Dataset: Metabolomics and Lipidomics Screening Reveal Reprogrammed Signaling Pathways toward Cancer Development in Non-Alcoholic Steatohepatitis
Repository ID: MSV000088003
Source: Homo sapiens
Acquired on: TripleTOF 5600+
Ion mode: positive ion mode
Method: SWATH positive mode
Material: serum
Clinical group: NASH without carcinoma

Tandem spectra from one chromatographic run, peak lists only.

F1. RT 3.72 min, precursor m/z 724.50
m/z,相対強度
219.030,100
715.199,90
242.023,84
705.116,80
702.162,80
666.733,69
707.707,53
220.042,47
112.896,43
589.836,41

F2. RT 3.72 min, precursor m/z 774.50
m/z,相対強度
758.235,100
759.218,86
760.227,76
761.219,22
430.078,19
753.659,18
281.051,18
112.895,17
591.806,16
643.751,13

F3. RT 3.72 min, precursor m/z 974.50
m/z,相対強度
955.835,100
112.896,52
951.630,44
949.497,44
867.577,42
960.280,33
548.639,25
970.675,22
952.502,22
926.771,22

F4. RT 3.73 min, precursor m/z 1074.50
m/z,相対強度
1048.673,100
112.895,54
1070.587,51
1053.669,50
990.736,49
873.552,46
801.787,44
1054.224,38
1054.609,38
961.970,36

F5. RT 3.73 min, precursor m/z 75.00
m/z,相対強度
59.050,100
60.044,44
61.038,35
69.044,20
56.048,19
53.002,15
70.064,10
69.071,8
53.038,8
65.037,7

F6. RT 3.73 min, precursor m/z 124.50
m/z,相対強度
86.095,100
69.069,41
118.085,30
58.064,26
91.053,19
70.064,19
59.049,17
65.038,15
87.098,11
77.038,11

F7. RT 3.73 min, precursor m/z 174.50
m/z,相対強度
136.075,100
123.044,54
165.055,52
91.053,52
119.049,44
162.112,25
147.044,23
95.048,21
169.036,18
137.080,16

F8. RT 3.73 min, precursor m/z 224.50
m/z,相対強度
205.159,100
203.053,50
149.023,46
219.174,40
220.180,37
176.064,31
204.061,28
129.069,21
142.084,19
159.064,18

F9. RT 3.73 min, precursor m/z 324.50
m/z,相対強度
176.064,100
203.052,92
226.043,82
192.039,70
197.926,49
204.060,49
164.920,48
242.017,47
182.082,41
136.074,37

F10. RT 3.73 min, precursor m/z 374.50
m/z,相対強度
355.071,100
266.999,65
371.102,57
356.071,46
357.067,27
149.025,23
226.046,20
73.046,19
268.996,19
176.065,17

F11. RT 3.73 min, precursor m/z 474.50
m/z,相対強度
341.021,100
429.088,62
221.085,54
207.033,50
445.126,48
342.021,40
281.054,38
147.068,37
369.126,32
226.046,28

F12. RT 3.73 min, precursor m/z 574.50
m/z,相対強度
552.212,100
551.227,73
370.129,71
221.084,66
281.048,65
226.047,61
534.195,58
242.018,54
424.750,47
257.992,47
